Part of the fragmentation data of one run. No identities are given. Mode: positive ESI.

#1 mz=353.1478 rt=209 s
Mass & intensity [%] \\
103.077 & 38 \\
133.014 & 25 \\
153.123 & 23 \\
157.081 & 77 \\
161.054 & 35 \\
171.056 & 41 \\
189.036 & 22 \\
191.053 & 100 \\
209.071 & 33 \\
219.056 & 37 \\
237.067 & 32 \\
253.131 & 29 \\
253.219 & 22 \\
275.152 & 23 \\
293.207 & 27 \\
307.117 & 30 \\
307.187 & 49 \\
308.149 & 33 \\
309.218 & 24 \\
313.160 & 22 \\
325.199 & 28 \\
326.157 & 21 \\

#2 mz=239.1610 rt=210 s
Mass & intensity [%] \\
97.066 & 14 \\
134.094 & 15 \\
137.968 & 9 \\
151.145 & 16 \\
157.087 & 11 \\
163.078 & 5 \\
173.080 & 9 \\
175.066 & 3 \\
179.002 & 17 \\
191.113 & 14 \\
196.967 & 14 \\
198.079 & 5 \\
199.133 & 17 \\
214.023 & 18 \\
216.970 & 14 \\
218.754 & 10 \\
223.131 & 10 \\
237.043 & 13 \\
237.113 & 8 \\
239.161 & 100 \\

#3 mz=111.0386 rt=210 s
Mass & intensity [%] \\
88.026 & 100 \\
96.009 & 67 \\
99.015 & 75 \\

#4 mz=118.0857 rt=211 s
Mass & intensity [%] \\
101.202 & 22 \\
118.086 & 100 \\

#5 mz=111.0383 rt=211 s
Mass & intensity [%] \\
79.016 & 30 \\
87.005 & 100 \\
88.021 & 85 \\
97.124 & 8 \\
98.973 & 33 \\
99.012 & 47 \\
107.024 & 16 \\

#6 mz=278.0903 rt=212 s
Mass & intensity [%] \\
141.037 & 16 \\
157.045 & 6 \\
173.051 & 38 \\
180.078 & 35 \\
189.019 & 23 \\
191.052 & 26 \\
191.063 & 19 \\
191.067 & 22 \\
208.111 & 31 \\
212.099 & 24 \\
219.049 & 17 \\
220.059 & 22 \\
232.013 & 9 \\
234.984 & 13 \\
237.065 & 100 \\
238.063 & 24 \\
239.070 & 25 \\
243.012 & 14 \\
251.076 & 20 \\
254.062 & 20 \\
257.712 & 34 \\

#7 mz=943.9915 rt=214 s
Mass & intensity [%] \\
140.066 & 41 \\
157.084 & 73 \\
293.016 & 28 \\
332.913 & 41 \\
446.940 & 26 \\
487.052 & 38 \\
505.966 & 22 \\
509.074 & 33 \\
530.947 & 39 \\
538.712 & 45 \\
538.850 & 37 \\
585.741 & 41 \\
595.122 & 34 \\
638.806 & 23 \\
679.009 & 27 \\
690.997 & 34 \\
714.091 & 39 \\
723.483 & 28 \\
742.195 & 28 \\
757.951 & 23 \\
827.578 & 42 \\
943.980 & 100 \\

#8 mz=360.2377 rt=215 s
Mass & intensity [%] \\
97.062 & 7 \\
111.080 & 7 \\
112.917 & 6 \\
118.083 & 6 \\
136.030 & 8 \\
148.100 & 8 \\
155.104 & 18 \\
157.085 & 7 \\
163.069 & 8 \\
177.126 & 7 \\
192.112 & 7 \\
221.154 & 7 \\
232.071 & 6 \\
239.132 & 6 \\
239.166 & 100 \\
240.165 & 11 \\
250.086 & 11 \\
319.208 & 8 \\
323.170 & 7 \\
339.225 & 8 \\
358.137 & 6 \\
360.238 & 74 \\

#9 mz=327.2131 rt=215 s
Mass & intensity [%] \\
121.063 & 31 \\
157.082 & 100 \\
158.091 & 42 \\
195.133 & 30 \\
212.073 & 24 \\
224.999 & 26 \\
226.257 & 40 \\
241.076 & 25 \\
257.151 & 49 \\
275.149 & 29 \\
285.174 & 32 \\
287.037 & 29 \\
287.927 & 27 \\
293.169 & 23 \\
303.141 & 28 \\
305.826 & 34 \\
309.232 & 49 \\
316.957 & 36 \\
320.189 & 36 \\
325.221 & 21 \\
327.214 & 52 \\

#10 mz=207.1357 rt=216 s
Mass & intensity [%] \\
121.100 & 15 \\
143.977 & 20 \\
177.039 & 8 \\
181.069 & 17 \\
189.041 & 15 \\
207.136 & 100 \\

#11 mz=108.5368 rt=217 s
Mass & intensity [%] \\
96.009 & 34 \\
97.515 & 87 \\
98.511 & 100 \\

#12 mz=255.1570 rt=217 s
Mass & intensity [%] \\
109.065 & 15 \\
147.057 & 28 \\
149.016 & 18 \\
173.046 & 6 \\
187.075 & 16 \\
195.099 & 20 \\
195.127 & 4 \\
203.261 & 24 \\
207.099 & 16 \\
209.081 & 15 \\
209.085 & 15 \\
209.096 & 19 \\
227.080 & 19 \\
236.046 & 14 \\
242.894 & 5 \\
255.157 & 100 \\

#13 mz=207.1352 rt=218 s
Mass & intensity [%] \\
81.070 & 25 \\
95.085 & 37 \\
137.129 & 24 \\
143.997 & 18 \\
147.943 & 23 \\
167.145 & 37 \\
179.068 & 42 \\
184.966 & 25 \\
187.081 & 29 \\
199.102 & 15 \\
207.133 & 100 \\

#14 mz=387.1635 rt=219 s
Mass & intensity [%] \\
125.035 & 35 \\
133.085 & 24 \\
143.997 & 28 \\
157.080 & 25 \\
171.041 & 30 \\
177.113 & 29 \\
183.035 & 35 \\
193.053 & 34 \\
195.135 & 33 \\
201.908 & 24 \\
207.145 & 29 \\
213.139 & 32 \\
218.090 & 37 \\
240.144 & 25 \\
251.164 & 27 \\
261.097 & 37 \\
299.118 & 31 \\
359.127 & 39 \\
360.243 & 32 \\
363.268 & 32 \\
385.281 & 27 \\
387.162 & 100 \\

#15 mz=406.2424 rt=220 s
Mass & intensity [%] \\
99.044 & 52 \\
103.037 & 13 \\
157.082 & 14 \\
159.082 & 14 \\
200.924 & 10 \\
209.093 & 16 \\
211.133 & 11 \\
236.052 & 15 \\
237.058 & 14 \\
239.156 & 10 \\
253.080 & 12 \\
274.984 & 11 \\
285.171 & 10 \\
286.169 & 11 \\
301.085 & 11 \\
303.290 & 13 \\
307.176 & 15 \\
318.076 & 10 \\
331.109 & 13 \\
386.124 & 13 \\
387.289 & 12 \\
406.243 & 100 \\

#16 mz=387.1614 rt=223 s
Mass & intensity [%] \\
149.052 & 9 \\
167.060 & 8 \\
173.151 & 7 \\
174.023 & 8 \\
191.058 & 8 \\
196.136 & 8 \\
199.093 & 13 \\
201.129 & 7 \\
214.092 & 7 \\
233.128 & 8 \\
235.149 & 8 \\
242.990 & 7 \\
299.152 & 7 \\
301.095 & 8 \\
307.664 & 9 \\
342.127 & 7 \\
360.141 & 8 \\
360.179 & 10 \\
369.262 & 10 \\
377.709 & 9 \\
385.195 & 8 \\
387.165 & 100 \\

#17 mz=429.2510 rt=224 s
Mass & intensity [%] \\
133.103 & 3 \\
138.988 & 3 \\
155.139 & 3 \\
163.871 & 3 \\
171.033 & 3 \\
192.109 & 3 \\
193.119 & 3 \\
199.169 & 3 \\
229.181 & 3 \\
242.181 & 3 \\
247.129 & 5 \\
257.105 & 33 \\
258.108 & 6 \\
275.117 & 100 \\
275.185 & 3 \\
276.117 & 18 \\
293.129 & 5 \\
294.130 & 3 \\
323.359 & 3 \\
411.275 & 4 \\
427.168 & 5 \\
429.254 & 3 \\

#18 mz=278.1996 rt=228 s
Mass & intensity [%] \\
83.018 & 17 \\
106.053 & 23 \\
108.094 & 16 \\
115.058 & 33 \\
133.074 & 20 \\
142.074 & 20 \\
167.103 & 18 \\
167.945 & 17 \\
168.110 & 16 \\
183.076 & 16 \\
183.113 & 16 \\
186.126 & 31 \\
192.125 & 57 \\
200.980 & 16 \\
201.132 & 100 \\
210.135 & 45 \\
217.108 & 17 \\
233.126 & 24 \\
237.063 & 22 \\
245.105 & 24 \\
262.139 & 17 \\
271.121 & 16 \\

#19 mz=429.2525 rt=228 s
Mass & intensity [%] \\
84.961 & 9 \\
139.000 & 7 \\
157.084 & 22 \\
167.073 & 8 \\
171.137 & 7 \\
172.037 & 10 \\
227.071 & 8 \\
233.077 & 7 \\
239.096 & 18 \\
249.934 & 8 \\
255.166 & 10 \\
257.108 & 49 \\
268.114 & 8 \\
274.098 & 7 \\
275.117 & 100 \\
276.118 & 33 \\
293.127 & 20 \\
293.183 & 8 \\
298.146 & 8 \\
383.242 & 7 \\
384.049 & 8 \\
429.251 & 15 \\

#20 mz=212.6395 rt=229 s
Mass & intensity [%] \\
91.053 & 38 \\
96.089 & 26 \\
99.081 & 100 \\
115.007 & 25 \\
119.072 & 22 \\
154.067 & 20 \\
162.123 & 30 \\
164.095 & 18 \\
180.128 & 30 \\
183.125 & 29 \\
186.138 & 29 \\
192.051 & 18 \\
192.128 & 34 \\
192.137 & 27 \\
192.143 & 38 \\
193.089 & 27 \\
195.122 & 26 \\
195.147 & 37 \\
201.087 & 26 \\
201.132 & 77 \\
202.129 & 25 \\
210.142 & 41 \\

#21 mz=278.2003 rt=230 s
Mass & intensity [%] \\
133.035 & 23 \\
152.129 & 28 \\
154.079 & 34 \\
155.093 & 27 \\
157.047 & 24 \\
165.865 & 31 \\
171.031 & 24 \\
173.046 & 29 \\
176.104 & 29 \\
177.192 & 26 \\
179.036 & 32 \\
186.128 & 25 \\
191.055 & 30 \\
192.125 & 39 \\
193.061 & 28 \\
198.144 & 26 \\
201.131 & 100 \\
202.134 & 28 \\
203.065 & 25 \\
210.132 & 26 \\
219.054 & 28 \\
237.063 & 39 \\

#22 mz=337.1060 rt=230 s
Mass & intensity [%] \\
95.084 & 51 \\
120.044 & 98 \\
151.096 & 62 \\
157.085 & 55 \\
173.041 & 28 \\
189.025 & 55 \\
197.978 & 38 \\
237.067 & 55 \\
241.038 & 54 \\
247.129 & 61 \\
254.055 & 37 \\
269.053 & 25 \\
269.082 & 50 \\
279.054 & 52 \\
311.154 & 25 \\
314.141 & 27 \\
316.186 & 25 \\
319.279 & 32 \\
320.289 & 53 \\
334.733 & 24 \\
337.107 & 100 \\

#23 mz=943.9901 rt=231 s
Mass & intensity [%] \\
223.092 & 15 \\
253.131 & 25 \\
329.155 & 12 \\
373.913 & 19 \\
425.057 & 26 \\
432.491 & 26 \\
451.089 & 17 \\
496.903 & 14 \\
560.269 & 11 \\
617.739 & 12 \\
663.429 & 21 \\
672.018 & 21 \\
712.101 & 13 \\
716.293 & 20 \\
772.072 & 11 \\
791.040 & 17 \\
875.680 & 11 \\
876.062 & 15 \\
888.806 & 24 \\
898.195 & 17 \\
910.409 & 14 \\
943.991 & 100 \\

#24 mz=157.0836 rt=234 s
Mass & intensity [%] \\
87.012 & 4 \\
95.084 & 6 \\
105.018 & 29 \\
107.022 & 4 \\
111.007 & 29 \\
114.088 & 5 \\
115.039 & 52 \\
116.042 & 10 \\
123.031 & 4 \\
129.017 & 48 \\
129.998 & 7 \\
130.022 & 12 \\
130.908 & 4 \\
133.003 & 4 \\
133.049 & 100 \\
134.053 & 5 \\
138.136 & 9 \\
139.003 & 13 \\
139.082 & 6 \\
141.101 & 4 \\
152.021 & 4 \\
157.085 & 44 \\

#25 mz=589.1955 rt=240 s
Mass & intensity [%] \\
140.068 & 4 \\
173.043 & 4 \\
190.070 & 4 \\
191.061 & 4 \\
196.805 & 4 \\
201.036 & 4 \\
202.021 & 4 \\
247.027 & 11 \\
265.039 & 9 \\
283.051 & 4 \\
299.113 & 6 \\
315.080 & 11 \\
315.115 & 4 \\
381.121 & 100 \\
382.124 & 27 \\
383.126 & 4 \\
384.130 & 4 \\
397.207 & 4 \\
398.781 & 4 \\
399.130 & 44 \\
400.137 & 19 \\
456.242 & 5 \\

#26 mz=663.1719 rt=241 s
Mass & intensity [%] \\
163.071 & 18 \\
189.158 & 21 \\
221.030 & 27 \\
247.026 & 47 \\
265.041 & 47 \\
266.037 & 36 \\
267.034 & 20 \\
283.049 & 83 \\
287.034 & 23 \\
291.076 & 32 \\
295.078 & 23 \\
301.062 & 45 \\
351.066 & 21 \\
369.196 & 18 \\
377.404 & 18 \\
381.132 & 26 \\
384.169 & 21 \\
455.102 & 100 \\
456.104 & 29 \\
460.993 & 21 \\
473.107 & 61 \\
475.103 & 20 \\

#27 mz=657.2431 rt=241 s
Mass & intensity [%] \\
181.128 & 24 \\
192.062 & 26 \\
200.104 & 30 \\
259.074 & 24 \\
265.037 & 26 \\
287.040 & 65 \\
288.042 & 51 \\
288.065 & 30 \\
305.058 & 28 \\
311.051 & 34 \\
329.065 & 31 \\
357.081 & 28 \\
361.225 & 39 \\
375.094 & 60 \\
379.124 & 47 \\
381.125 & 53 \\
449.171 & 100 \\
450.164 & 33 \\
450.245 & 29 \\
451.184 & 28 \\
523.141 & 39 \\
591.195 & 24 \\

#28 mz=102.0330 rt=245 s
Mass & intensity [%] \\
79.079 & 44 \\
88.023 & 100 \\
97.028 & 50 \\

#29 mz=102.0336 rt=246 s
Mass & intensity [%] \\
79.020 & 44 \\
88.023 & 100 \\
97.028 & 34 \\

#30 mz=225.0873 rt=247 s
Mass & intensity [%] \\
96.032 & 22 \\
109.063 & 39 \\
130.012 & 30 \\
135.053 & 66 \\
140.040 & 44 \\
151.031 & 55 \\
159.966 & 22 \\
173.044 & 25 \\
174.052 & 52 \\
185.088 & 49 \\
186.994 & 33 \\
189.044 & 28 \\
194.087 & 37 \\
197.070 & 36 \\
199.074 & 49 \\
205.076 & 56 \\
213.959 & 30 \\
215.144 & 42 \\
225.088 & 100 \\

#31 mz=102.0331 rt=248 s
Mass & intensity [%] \\
79.017 & 100 \\
84.957 & 24 \\
88.023 & 45 \\
97.030 & 38 \\
100.032 & 38 \\

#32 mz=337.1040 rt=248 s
Mass & intensity [%] \\
151.103 & 17 \\
157.051 & 100 \\
157.076 & 19 \\
158.055 & 24 \\
203.057 & 23 \\
203.085 & 16 \\
207.082 & 17 \\
225.996 & 16 \\
227.946 & 24 \\
240.049 & 16 \\
249.074 & 15 \\
273.124 & 20 \\
275.152 & 13 \\
277.128 & 32 \\
291.168 & 30 \\
299.122 & 19 \\
313.132 & 23 \\
314.135 & 21 \\
315.137 & 22 \\
319.285 & 16 \\
320.292 & 17 \\
337.102 & 69 \\

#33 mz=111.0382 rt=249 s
Mass & intensity [%] \\
88.024 & 67 \\
96.005 & 89 \\
97.027 & 100 \\
99.010 & 69 \\

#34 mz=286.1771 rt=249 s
Mass & intensity [%] \\
101.064 & 32 \\
111.111 & 27 \\
115.075 & 26 \\
117.094 & 100 \\
135.058 & 57 \\
139.070 & 21 \\
157.080 & 23 \\
171.033 & 24 \\
175.131 & 82 \\
185.158 & 25 \\
186.127 & 29 \\
191.052 & 24 \\
193.091 & 22 \\
225.083 & 26 \\
250.060 & 19 \\
251.139 & 23 \\
266.284 & 20 \\
269.152 & 78 \\
270.155 & 38 \\
271.146 & 52 \\
271.163 & 30 \\
274.226 & 19 \\

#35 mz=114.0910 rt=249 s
Mass & intensity [%] \\
91.541 & 41 \\
114.092 & 100 \\

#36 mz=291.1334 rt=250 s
Mass & intensity [%] \\
101.098 & 5 \\
117.091 & 5 \\
140.066 & 6 \\
157.049 & 14 \\
157.083 & 21 \\
158.085 & 4 \\
161.056 & 6 \\
162.064 & 5 \\
174.052 & 5 \\
185.047 & 5 \\
187.078 & 6 \\
197.114 & 5 \\
203.092 & 8 \\
225.090 & 6 \\
225.116 & 5 \\
231.084 & 8 \\
249.061 & 4 \\
255.157 & 10 \\
276.116 & 5 \\
277.131 & 5 \\
288.315 & 5 \\
291.134 & 100 \\

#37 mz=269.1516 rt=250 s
Mass & intensity [%] \\
77.014 & 42 \\
117.090 & 100 \\
118.093 & 43 \\
135.055 & 78 \\
150.076 & 39 \\
157.080 & 41 \\
175.134 & 34 \\
193.097 & 33 \\
218.164 & 43 \\
221.089 & 16 \\
222.152 & 11 \\
223.199 & 26 \\
226.993 & 16 \\
227.033 & 49 \\
228.039 & 34 \\
251.013 & 18 \\
266.203 & 43 \\

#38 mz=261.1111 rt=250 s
Mass & intensity [%] \\
125.063 & 19 \\
134.105 & 14 \\
162.059 & 20 \\
175.095 & 4 \\
184.048 & 4 \\
191.168 & 18 \\
217.008 & 14 \\
219.051 & 9 \\
229.157 & 6 \\
229.178 & 6 \\
237.076 & 21 \\
238.167 & 19 \\
243.160 & 9 \\
249.928 & 17 \\
252.183 & 15 \\
261.111 & 100 \\

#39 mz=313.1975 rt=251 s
Mass & intensity [%] \\
89.057 & 9 \\
116.962 & 7 \\
149.060 & 42 \\
149.828 & 6 \\
168.038 & 8 \\
171.036 & 12 \\
175.068 & 8 \\
182.092 & 12 \\
197.148 & 9 \\
204.968 & 15 \\
207.054 & 10 \\
225.086 & 13 \\
263.037 & 10 \\
271.179 & 7 \\
277.098 & 7 \\
284.151 & 6 \\
293.152 & 5 \\
297.206 & 6 \\
301.126 & 8 \\
303.106 & 8 \\
311.263 & 10 \\
313.198 & 100 \\

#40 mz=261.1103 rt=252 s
Mass & intensity [%] \\
95.088 & 73 \\
135.042 & 73 \\
139.037 & 16 \\
159.064 & 83 \\
172.114 & 26 \\
189.052 & 100 \\
193.122 & 89 \\
206.019 & 24 \\
227.038 & 37 \\
238.066 & 70 \\
243.229 & 27 \\

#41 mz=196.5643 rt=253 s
Mass & intensity [%] \\
95.084 & 61 \\
101.988 & 93 \\
135.125 & 100 \\
139.042 & 65 \\
140.945 & 46 \\
157.085 & 81 \\
168.214 & 57 \\
176.046 & 96 \\
176.983 & 62 \\
185.047 & 88 \\

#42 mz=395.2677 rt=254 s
Mass & intensity [%] \\
118.084 & 100 \\
157.085 & 30 \\
179.012 & 55 \\
185.055 & 55 \\
196.125 & 38 \\
225.109 & 60 \\
225.143 & 40 \\
233.092 & 45 \\
259.048 & 28 \\
265.160 & 45 \\
271.150 & 38 \\
281.060 & 32 \\
294.133 & 54 \\
295.198 & 31 \\
296.107 & 39 \\
304.083 & 47 \\
305.023 & 30 \\
306.076 & 53 \\
335.199 & 32 \\
355.194 & 33 \\
374.132 & 30 \\
377.049 & 32 \\

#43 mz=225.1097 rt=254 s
Mass & intensity [%] \\
137.968 & 12 \\
139.038 & 7 \\
141.955 & 13 \\
159.966 & 8 \\
159.991 & 12 \\
172.976 & 10 \\
174.056 & 14 \\
175.039 & 9 \\
183.019 & 9 \\
183.102 & 13 \\
197.059 & 10 \\
209.121 & 8 \\
210.100 & 3 \\
211.066 & 7 \\
225.109 & 100 \\

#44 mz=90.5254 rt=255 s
Mass & intensity [%] \\
79.016 & 100 \\
88.023 & 16 \\

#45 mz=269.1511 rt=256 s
Mass & intensity [%] \\
99.075 & 32 \\
117.090 & 100 \\
131.065 & 34 \\
132.121 & 11 \\
133.099 & 7 \\
135.055 & 66 \\
135.101 & 31 \\
137.059 & 31 \\
138.965 & 14 \\
143.110 & 36 \\
153.185 & 9 \\
157.095 & 34 \\
175.133 & 45 \\
196.842 & 24 \\
209.072 & 22 \\
214.133 & 26 \\
223.104 & 40 \\
227.040 & 26 \\
234.229 & 28 \\
257.071 & 39 \\
259.061 & 30 \\
269.149 & 52 \\

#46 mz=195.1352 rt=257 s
Mass & intensity [%] \\
97.066 & 22 \\
113.973 & 24 \\
137.134 & 24 \\
146.039 & 41 \\
150.100 & 19 \\
153.054 & 17 \\
155.140 & 28 \\
158.972 & 21 \\
163.063 & 22 \\
169.009 & 17 \\
170.968 & 7 \\
171.038 & 28 \\
174.094 & 25 \\
176.933 & 30 \\
185.066 & 36 \\
195.139 & 100 \\

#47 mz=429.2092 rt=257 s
Mass & intensity [%] \\
135.109 & 14 \\
140.959 & 16 \\
157.085 & 87 \\
157.110 & 19 \\
168.033 & 13 \\
191.055 & 13 \\
203.964 & 18 \\
217.078 & 17 \\
233.068 & 16 \\
242.959 & 16 \\
275.112 & 17 \\
277.141 & 18 \\
295.115 & 100 \\
297.122 & 20 \\
299.109 & 14 \\
301.123 & 15 \\
346.221 & 18 \\
351.088 & 13 \\
353.345 & 13 \\
373.224 & 16 \\
401.063 & 17 \\
411.155 & 17 \\

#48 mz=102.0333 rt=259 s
Mass & intensity [%] \\
79.018 & 37 \\
84.959 & 35 \\
87.964 & 34 \\
88.023 & 100 \\
97.032 & 28 \\
100.033 & 48 \\

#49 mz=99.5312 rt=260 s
Mass & intensity [%] \\
80.991 & 66 \\
81.069 & 100 \\
97.028 & 84 \\

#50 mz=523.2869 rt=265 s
Mass & intensity [%] \\
202.980 & 4 \\
218.202 & 3 \\
241.045 & 3 \\
259.144 & 4 \\
260.169 & 4 \\
264.778 & 3 \\
265.140 & 27 \\
266.138 & 6 \\
267.119 & 4 \\
267.154 & 4 \\
281.135 & 100 \\
281.178 & 3 \\
282.145 & 15 \\
283.145 & 3 \\
287.115 & 3 \\
297.098 & 4 \\
337.101 & 3 \\
369.062 & 3 \\
402.179 & 4 \\
413.290 & 3 \\
431.200 & 3 \\
521.257 & 3 \\

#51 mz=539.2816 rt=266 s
Mass & intensity [%] \\
200.000 & 12 \\
205.087 & 11 \\
236.058 & 11 \\
247.933 & 10 \\
249.061 & 10 \\
257.100 & 10 \\
257.142 & 10 \\
263.034 & 13 \\
265.133 & 10 \\
281.135 & 59 \\
282.144 & 22 \\
297.248 & 10 \\
299.110 & 100 \\
300.124 & 11 \\
305.037 & 17 \\
337.101 & 10 \\
361.116 & 12 \\
429.030 & 13 \\
498.977 & 11 \\
507.506 & 11 \\
517.488 & 13 \\
537.329 & 13 \\

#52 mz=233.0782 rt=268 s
Mass & intensity [%] \\
105.036 & 34 \\
124.034 & 53 \\
135.044 & 63 \\
136.044 & 39 \\
137.134 & 27 \\
160.989 & 37 \\
186.171 & 29 \\
189.120 & 23 \\
192.944 & 29 \\
197.118 & 36 \\
200.017 & 25 \\
211.029 & 22 \\
212.060 & 38 \\
212.102 & 43 \\
212.154 & 39 \\
214.031 & 20 \\
215.073 & 68 \\
216.151 & 23 \\
220.071 & 20 \\
221.066 & 35 \\
231.030 & 23 \\
233.077 & 100 \\

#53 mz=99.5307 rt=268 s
Mass & intensity [%] \\
98.515 & 44 \\
99.010 & 50 \\
99.079 & 100 \\

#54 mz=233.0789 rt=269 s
Mass & intensity [%] \\
81.070 & 37 \\
105.034 & 29 \\
108.962 & 22 \\
135.045 & 81 \\
136.046 & 27 \\
137.124 & 17 \\
138.162 & 11 \\
171.101 & 32 \\
175.026 & 27 \\
186.152 & 23 \\
188.037 & 27 \\
189.025 & 22 \\
191.055 & 27 \\
191.116 & 31 \\
193.130 & 13 \\
197.012 & 20 \\
202.052 & 32 \\
209.061 & 26 \\
212.058 & 33 \\
215.059 & 32 \\
221.067 & 38 \\
233.079 & 100 \\

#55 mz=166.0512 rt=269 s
Mass & intensity [%] \\
79.914 & 73 \\
81.069 & 64 \\
91.053 & 68 \\
109.103 & 80 \\
111.118 & 80 \\
115.001 & 61 \\
119.048 & 73 \\
135.044 & 85 \\
139.131 & 87 \\
143.994 & 76 \\
149.136 & 72 \\
151.010 & 67 \\
155.046 & 17 \\
158.033 & 65 \\
164.055 & 100 \\
166.051 & 69 \\

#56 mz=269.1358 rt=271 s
Mass & intensity [%] \\
77.991 & 7 \\
94.040 & 6 \\
119.089 & 7 \\
123.044 & 11 \\
135.047 & 16 \\
136.083 & 7 \\
137.043 & 7 \\
148.081 & 7 \\
152.040 & 9 \\
153.052 & 6 \\
157.088 & 8 \\
173.874 & 7 \\
196.078 & 6 \\
198.053 & 7 \\
200.031 & 6 \\
212.058 & 12 \\
223.024 & 7 \\
223.128 & 7 \\
228.229 & 7 \\
237.079 & 6 \\
254.114 & 7 \\
269.137 & 100 \\

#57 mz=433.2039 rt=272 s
Mass & intensity [%] \\
107.046 & 6 \\
135.044 & 14 \\
136.042 & 11 \\
157.082 & 8 \\
158.093 & 7 \\
193.086 & 7 \\
205.025 & 6 \\
212.061 & 12 \\
217.014 & 6 \\
220.047 & 6 \\
230.069 & 7 \\
242.114 & 6 \\
249.043 & 6 \\
267.057 & 10 \\
282.001 & 6 \\
283.010 & 8 \\
297.254 & 7 \\
299.110 & 100 \\
313.202 & 6 \\
373.237 & 6 \\
391.145 & 6 \\
397.077 & 6 \\

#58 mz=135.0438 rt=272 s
Mass & intensity [%] \\
93.067 & 14 \\
93.082 & 9 \\
95.047 & 10 \\
97.990 & 11 \\
98.975 & 9 \\
99.082 & 17 \\
105.034 & 11 \\
106.088 & 10 \\
107.085 & 21 \\
113.961 & 10 \\
117.088 & 13 \\
119.087 & 7 \\
135.045 & 100 \\

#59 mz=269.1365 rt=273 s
Mass & intensity [%] \\
97.105 & 13 \\
110.027 & 17 \\
123.041 & 31 \\
135.043 & 17 \\
135.104 & 19 \\
137.057 & 15 \\
145.067 & 15 \\
152.043 & 14 \\
153.058 & 30 \\
157.091 & 25 \\
167.068 & 13 \\
183.049 & 18 \\
207.037 & 18 \\
210.094 & 21 \\
212.059 & 16 \\
221.069 & 14 \\
222.124 & 60 \\
223.122 & 14 \\
230.070 & 18 \\
251.140 & 14 \\
254.108 & 28 \\
269.139 & 100 \\

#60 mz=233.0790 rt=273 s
Mass & intensity [%] \\
83.008 & 18 \\
97.015 & 14 \\
117.063 & 12 \\
131.027 & 8 \\
135.044 & 100 \\
135.120 & 20 \\
136.046 & 24 \\
171.064 & 18 \\
173.038 & 23 \\
187.228 & 8 \\
189.096 & 22 \\
197.146 & 15 \\
210.960 & 12 \\
212.058 & 45 \\
215.066 & 24 \\
215.089 & 20 \\
215.135 & 14 \\
223.059 & 17 \\
227.814 & 7 \\
230.019 & 19 \\
231.030 & 22 \\
233.077 & 68 \\

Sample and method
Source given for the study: Homo sapiens
Instrument: maXis
Study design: Personal beauty products brought in by volunteers were analysed by LC-MS/MS to catalogue ingredients that later appear on skin. The products were sampled before the study (T0) and when volunteers returned to their normal routine (weeks 7-9). Each run is one product from one volunteer.
Method: UPLC-Q-TOF maXis positive mode
Material: personal beauty product
Study: Personal Beauty products used during T0 and T7-T9
